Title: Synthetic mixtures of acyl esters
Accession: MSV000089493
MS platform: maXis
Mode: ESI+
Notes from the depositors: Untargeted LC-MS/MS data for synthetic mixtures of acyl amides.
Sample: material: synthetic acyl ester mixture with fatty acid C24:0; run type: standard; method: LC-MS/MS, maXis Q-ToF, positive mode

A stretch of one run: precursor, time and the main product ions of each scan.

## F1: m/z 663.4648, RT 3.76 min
BIG PEAKS (over 30%): 663.4673

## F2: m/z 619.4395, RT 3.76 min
BIG PEAKS (over 30%): 477.9912, 540.0065, 558.0170, 619.4410
MID-SIZE PEAKS (5 to 30%): 289.9428, 331.9518, 351.9623, 353.9560, 393.9709, 413.9754, 415.9711, 455.9893, 475.9957, 541.0059

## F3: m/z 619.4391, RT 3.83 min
BIG PEAKS (over 30%): 477.9888, 540.0042, 558.0178, 619.4387
MID-SIZE PEAKS (5 to 30%): 290.9252, 331.9533, 351.9625, 393.9697, 413.9753, 415.9733, 455.9868, 457.9850, 475.9944, 541.0085

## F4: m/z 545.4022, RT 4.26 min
BIG PEAKS (over 30%): 545.4019

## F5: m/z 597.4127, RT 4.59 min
BIG PEAKS (over 30%): 413.2667, 414.2681, 597.4131
MID-SIZE PEAKS (5 to 30%): 179.0718, 209.0822, 223.0955, 431.2774
SMALL PEAKS (up to 5%): 195.0945, 295.1154

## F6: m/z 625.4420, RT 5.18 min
BIG PEAKS (over 30%): 622.0288
MID-SIZE PEAKS (5 to 30%): 413.2647, 540.0060, 623.0322, 625.4426
SMALL PEAKS (up to 5%): 393.9698, 475.9937, 477.9886, 558.0174

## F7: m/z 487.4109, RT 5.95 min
BIG PEAKS (over 30%): 487.4116
MID-SIZE PEAKS (5 to 30%): 279.1187
SMALL PEAKS (up to 5%): 181.0776, 197.0804, 485.3658

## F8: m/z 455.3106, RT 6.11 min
BIG PEAKS (over 30%): 229.1182, 455.3111
MID-SIZE PEAKS (5 to 30%): 209.0782, 230.1219, 237.1152, 271.1645
SMALL PEAKS (up to 5%): 179.0645, 193.0810, 219.1014, 251.0904, 293.1349, 309.1322, 327.1425, 453.2254

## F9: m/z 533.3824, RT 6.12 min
BIG PEAKS (over 30%): 531.3883
MID-SIZE PEAKS (5 to 30%): 164.0800, 179.0684, 221.1151, 237.1107, 255.1189, 305.2071, 391.2806, 417.2886, 533.3818
SMALL PEAKS (up to 5%): 251.1255, 269.1378

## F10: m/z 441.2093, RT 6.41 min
BIG PEAKS (over 30%): 149.1324, 165.0916, 167.1404, 179.0685, 181.0474, 181.0840, 193.0861, 195.1009, 209.0785, 221.1122, 237.1102, 253.1029, 267.1230, 438.2559

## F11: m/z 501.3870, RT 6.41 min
BIG PEAKS (over 30%): 163.0742, 193.0824, 197.0755, 209.0789, 223.0908, 237.1100, 295.1511, 307.1532, 499.2446

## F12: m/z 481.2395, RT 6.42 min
BIG PEAKS (over 30%): 229.1166
MID-SIZE PEAKS (5 to 30%): 163.0766, 181.0839, 230.1215, 237.1087, 265.1082, 271.1681, 299.1967, 479.2197, 479.2582
SMALL PEAKS (up to 5%): 177.0844, 179.0673, 313.2106, 478.3562

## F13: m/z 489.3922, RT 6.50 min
BIG PEAKS (over 30%): 487.3606
MID-SIZE PEAKS (5 to 30%): 489.3898
SMALL PEAKS (up to 5%): 181.0835, 251.0917

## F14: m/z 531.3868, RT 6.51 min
BIG PEAKS (over 30%): 531.3864
MID-SIZE PEAKS (5 to 30%): 197.0779, 209.0746, 267.1205, 349.2386, 529.3671, 529.4226, 529.4503
SMALL PEAKS (up to 5%): 181.0870, 193.0831, 237.1029, 319.2175

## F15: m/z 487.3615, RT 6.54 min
BIG PEAKS (over 30%): 487.3613
MID-SIZE PEAKS (5 to 30%): 181.0798, 205.0853, 209.0776, 223.0917, 279.1591
SMALL PEAKS (up to 5%): 353.1966

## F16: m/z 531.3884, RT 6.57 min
BIG PEAKS (over 30%): 529.4585, 531.3860
SMALL PEAKS (up to 5%): 197.0809, 251.1244, 255.1195, 307.1864, 311.1472, 528.4366, 529.2674, 529.3553

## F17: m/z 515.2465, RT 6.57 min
BIG PEAKS (over 30%): 179.0711, 179.1059, 191.1034, 197.0791, 239.1233, 255.1176, 267.1213, 295.1537, 512.4044, 513.4137, 515.2460

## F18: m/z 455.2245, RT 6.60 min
BIG PEAKS (over 30%): 165.0898, 177.0900, 179.0667, 181.0836, 195.0998, 209.0809, 223.0912, 235.1302, 265.1059, 293.1379, 325.1592, 453.2043, 453.3876, 455.2293

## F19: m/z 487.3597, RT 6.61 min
BIG PEAKS (over 30%): 487.3608
SMALL PEAKS (up to 5%): 197.0759, 225.0688, 225.1059, 485.2773

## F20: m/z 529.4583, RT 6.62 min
BIG PEAKS (over 30%): 527.4438, 529.4576
MID-SIZE PEAKS (5 to 30%): 181.0824, 195.0961, 197.0783, 209.0761, 221.1158, 237.1090, 251.0908, 251.1294, 255.1209, 267.1232, 297.1312, 461.3591

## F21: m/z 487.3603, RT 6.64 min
BIG PEAKS (over 30%): 487.3616
SMALL PEAKS (up to 5%): 197.0815, 223.0917, 485.3342, 485.3909

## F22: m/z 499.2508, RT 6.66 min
BIG PEAKS (over 30%): 229.1173, 243.1313
MID-SIZE PEAKS (5 to 30%): 163.0717, 181.0831, 230.1200, 237.1074, 244.1350, 251.1235, 255.1223, 299.1969, 313.2112, 497.3576
SMALL PEAKS (up to 5%): 195.1041, 497.3083

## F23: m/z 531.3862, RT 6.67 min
BIG PEAKS (over 30%): 531.3860
MID-SIZE PEAKS (5 to 30%): 197.0773, 229.1167, 313.2094, 497.3600, 529.4591
SMALL PEAKS (up to 5%): 181.0875, 211.0949, 243.1368, 253.1077, 529.2622

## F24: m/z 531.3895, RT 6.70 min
BIG PEAKS (over 30%): 531.3879
MID-SIZE PEAKS (5 to 30%): 529.3604, 529.4572
SMALL PEAKS (up to 5%): 169.0845, 179.1060, 181.0856, 206.0872, 211.0947, 221.1189, 237.1094, 267.1206

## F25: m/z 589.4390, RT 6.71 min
BIG PEAKS (over 30%): 587.5056, 589.4313
MID-SIZE PEAKS (5 to 30%): 183.0631, 197.0796, 211.0585, 237.1082, 251.1207, 255.1225, 311.1434, 329.1586, 379.1743, 569.4882, 587.3972, 587.4570

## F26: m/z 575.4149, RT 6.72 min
BIG PEAKS (over 30%): 575.4114
MID-SIZE PEAKS (5 to 30%): 573.4898
SMALL PEAKS (up to 5%): 179.0671, 179.1081, 181.0825, 195.1001, 197.0791, 237.1101, 323.1445, 330.1602, 517.3494, 572.4734, 573.3779, 573.4070

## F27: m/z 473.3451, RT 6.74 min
BIG PEAKS (over 30%): 473.3457
MID-SIZE PEAKS (5 to 30%): 181.0812, 193.0831, 195.0975, 197.0780, 415.2161, 471.2783, 471.3327
SMALL PEAKS (up to 5%): 207.0704, 389.2586

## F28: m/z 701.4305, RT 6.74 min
BIG PEAKS (over 30%): 701.4297
MID-SIZE PEAKS (5 to 30%): 381.1951
SMALL PEAKS (up to 5%): 181.0797, 209.0773, 211.0932, 223.0907, 255.1232, 295.1504, 307.1465, 329.1543, 387.1905, 699.3463, 699.5494, 699.5939

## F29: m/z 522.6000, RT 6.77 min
BIG PEAKS (over 30%): 522.5974
SMALL PEAKS (up to 5%): 164.0819, 177.0847, 193.0807, 209.0750, 223.0971, 249.1095, 277.1807, 279.1250, 279.1561, 295.1142, 298.3415, 463.2798, 519.3450

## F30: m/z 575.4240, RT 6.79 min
BIG PEAKS (over 30%): 575.4158
MID-SIZE PEAKS (5 to 30%): 181.0824, 269.1386, 573.4807
SMALL PEAKS (up to 5%): 197.0766, 209.0769, 211.0916, 237.1058, 263.1245, 329.1599, 333.1711, 419.3135, 433.3341, 573.3815

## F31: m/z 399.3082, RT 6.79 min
BIG PEAKS (over 30%): 399.3086
MID-SIZE PEAKS (5 to 30%): 183.0593, 197.0796, 209.0812, 251.1198, 255.1229, 267.1191
SMALL PEAKS (up to 5%): 205.0867, 211.0938, 237.1104, 397.1879

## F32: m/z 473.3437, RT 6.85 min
BIG PEAKS (over 30%): 473.3441
MID-SIZE PEAKS (5 to 30%): 179.0687, 209.0782, 211.0908, 277.1753, 417.2892, 471.2758, 471.3359

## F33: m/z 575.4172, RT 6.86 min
BIG PEAKS (over 30%): 575.4140
MID-SIZE PEAKS (5 to 30%): 573.2999, 573.4346, 573.4921
SMALL PEAKS (up to 5%): 177.0906, 181.0825, 197.0799, 237.1094, 249.1103, 255.1193, 297.1364, 329.1537, 573.3455, 573.3995

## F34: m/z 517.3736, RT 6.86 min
BIG PEAKS (over 30%): 517.3701
MID-SIZE PEAKS (5 to 30%): 181.0822, 195.0992, 197.0767, 237.1096, 515.3476, 515.4394
SMALL PEAKS (up to 5%): 179.0702, 255.1215, 283.1158, 515.3010, 515.3973

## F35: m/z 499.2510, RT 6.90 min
BIG PEAKS (over 30%): 166.0582, 179.0719, 181.0818, 195.0991, 197.0778, 209.0775, 221.1156, 223.0953, 237.1097, 253.1047, 255.1214, 267.1183, 293.1362, 499.2542

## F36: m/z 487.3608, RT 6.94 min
BIG PEAKS (over 30%): 487.3604
MID-SIZE PEAKS (5 to 30%): 209.0782
SMALL PEAKS (up to 5%): 179.0687, 180.1076, 181.0816, 195.1005, 197.0750, 211.0938, 223.0937, 265.1021, 319.1977, 431.3488, 485.3880

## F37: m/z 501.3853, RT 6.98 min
BIG PEAKS (over 30%): 179.1022, 181.0843, 183.0617, 193.0849, 195.0963, 209.0782, 237.1107, 253.1021, 253.1429, 255.1190, 295.1158, 299.1098, 368.2140, 499.2509

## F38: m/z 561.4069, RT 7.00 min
BIG PEAKS (over 30%): 152.1518, 179.0680, 181.0832, 193.0816, 211.0935, 223.0917, 311.1446, 377.2639, 391.2053, 558.4914, 559.3127, 559.3818, 559.4276, 559.5013

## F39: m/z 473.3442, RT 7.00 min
BIG PEAKS (over 30%): 473.3454
MID-SIZE PEAKS (5 to 30%): 181.0840, 471.3264
SMALL PEAKS (up to 5%): 193.0849, 197.0805, 209.0782, 237.1103, 267.1185, 271.1130, 283.1187, 311.1509, 415.2469

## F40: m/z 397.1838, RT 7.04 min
BIG PEAKS (over 30%): 153.0509, 165.0535, 179.0987, 181.0822, 193.0750, 195.0959, 207.0974, 209.0808, 235.1286, 237.1097, 323.1488, 395.1687, 395.2106, 397.1821

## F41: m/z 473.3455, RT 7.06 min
BIG PEAKS (over 30%): 431.3693, 473.3457
MID-SIZE PEAKS (5 to 30%): 432.3688, 471.3030, 471.3318
SMALL PEAKS (up to 5%): 181.0809, 251.1225

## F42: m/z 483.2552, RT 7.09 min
BIG PEAKS (over 30%): 179.1043, 180.0748, 181.0813, 193.0828, 209.0804, 237.1088, 251.1297, 253.1371, 267.1227, 281.1421, 295.1481, 335.1770, 481.2674, 481.3088

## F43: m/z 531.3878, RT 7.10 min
BIG PEAKS (over 30%): 531.3870
SMALL PEAKS (up to 5%): 165.0867, 179.1053, 193.0820, 197.0777, 209.0789, 223.0923, 237.1119, 255.1190, 529.2642, 529.3293, 529.3851, 529.4261, 529.4586

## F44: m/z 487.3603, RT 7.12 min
BIG PEAKS (over 30%): 487.3619
SMALL PEAKS (up to 5%): 147.0776, 191.0647, 195.0993, 209.0762, 485.1982, 485.3845

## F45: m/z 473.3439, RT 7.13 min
BIG PEAKS (over 30%): 473.3462
MID-SIZE PEAKS (5 to 30%): 209.0787, 471.3405
SMALL PEAKS (up to 5%): 181.0839, 471.2458, 471.3103

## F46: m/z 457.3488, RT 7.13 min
BIG PEAKS (over 30%): 457.3512
MID-SIZE PEAKS (5 to 30%): 181.0831, 197.0796, 209.0776, 237.1110, 268.1206, 455.2229
SMALL PEAKS (up to 5%): 193.0860, 207.0992, 267.1205, 295.1501, 455.3371

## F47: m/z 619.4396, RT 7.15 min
BIG PEAKS (over 30%): 540.0057, 619.4391
MID-SIZE PEAKS (5 to 30%): 289.9401, 393.9697, 413.9784, 415.9684, 455.9897, 457.9833, 475.9930, 477.9878, 541.0024, 558.0176, 616.5026, 617.4808

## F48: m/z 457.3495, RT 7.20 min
BIG PEAKS (over 30%): 457.3510
MID-SIZE PEAKS (5 to 30%): 181.0802, 195.1008, 223.0945, 237.1045, 255.1183, 323.1466, 455.2213
SMALL PEAKS (up to 5%): 179.0632, 183.0607, 209.0778, 235.1314, 267.1154, 455.3776

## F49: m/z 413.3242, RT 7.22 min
BIG PEAKS (over 30%): 413.3246
MID-SIZE PEAKS (5 to 30%): 195.0987, 209.0795
SMALL PEAKS (up to 5%): 181.0798, 237.1055, 267.1203

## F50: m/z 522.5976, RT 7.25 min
BIG PEAKS (over 30%): 522.5983
MID-SIZE PEAKS (5 to 30%): 207.0978, 305.1366, 338.3419, 339.3462, 519.3632
SMALL PEAKS (up to 5%): 205.0785, 209.0796, 249.1113, 291.1579, 324.3328, 331.1829, 463.2275, 520.3868

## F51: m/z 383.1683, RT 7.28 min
BIG PEAKS (over 30%): 179.0699, 181.0857, 195.0961, 223.0931, 237.1082, 238.1153, 253.1014, 253.1385, 255.1230, 309.1577, 381.1859

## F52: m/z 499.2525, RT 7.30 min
BIG PEAKS (over 30%): 149.1319, 163.0716, 165.0508, 179.0681, 181.0839, 197.0784, 209.0801, 235.1342, 237.1098, 295.1510, 353.1946, 461.3587, 497.2386, 497.3807

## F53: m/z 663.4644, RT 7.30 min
BIG PEAKS (over 30%): 663.4651
MID-SIZE PEAKS (5 to 30%): 181.0836, 193.0864, 251.1248, 335.2222, 495.2679, 600.5005, 661.4620, 661.5072
SMALL PEAKS (up to 5%): 263.1254, 367.1691, 377.2693, 625.5177, 661.3171

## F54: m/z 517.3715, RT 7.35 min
BIG PEAKS (over 30%): 517.3707
MID-SIZE PEAKS (5 to 30%): 515.3772
SMALL PEAKS (up to 5%): 165.0843, 197.0766, 223.0953, 459.2959, 459.3379, 515.3114, 515.4431

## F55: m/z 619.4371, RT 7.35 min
BIG PEAKS (over 30%): 540.0063, 619.4380
MID-SIZE PEAKS (5 to 30%): 393.9670, 415.9705, 475.9915, 477.9875, 558.0184, 617.4253
SMALL PEAKS (up to 5%): 197.0795, 207.0976, 307.1556, 351.9666, 413.9801, 455.9837

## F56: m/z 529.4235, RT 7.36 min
BIG PEAKS (over 30%): 529.4252
MID-SIZE PEAKS (5 to 30%): 345.2788
SMALL PEAKS (up to 5%): 191.0711, 195.0976, 207.1371, 209.0752, 279.1557, 283.1135, 295.1528, 309.1263, 329.1604, 346.2792, 487.3742, 488.3762

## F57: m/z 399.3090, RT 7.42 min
BIG PEAKS (over 30%): 399.3087
MID-SIZE PEAKS (5 to 30%): 209.0776, 397.1803, 397.4268
SMALL PEAKS (up to 5%): 181.0855, 191.0696, 197.0778, 265.1416, 396.4227, 397.2241

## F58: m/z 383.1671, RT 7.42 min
BIG PEAKS (over 30%): 165.0506, 177.0853, 179.0685, 181.0779, 209.0789, 223.0960, 237.1091, 255.1189, 323.1451, 335.1849, 381.1794

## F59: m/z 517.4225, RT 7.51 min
BIG PEAKS (over 30%): 517.4218
SMALL PEAKS (up to 5%): 191.0671, 195.1002, 197.0721, 239.0861, 295.1550, 475.3751, 476.3798, 515.3636

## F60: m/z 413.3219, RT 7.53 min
BIG PEAKS (over 30%): 413.3230
MID-SIZE PEAKS (5 to 30%): 181.0825
SMALL PEAKS (up to 5%): 207.1005, 209.0757, 353.1861, 411.2057
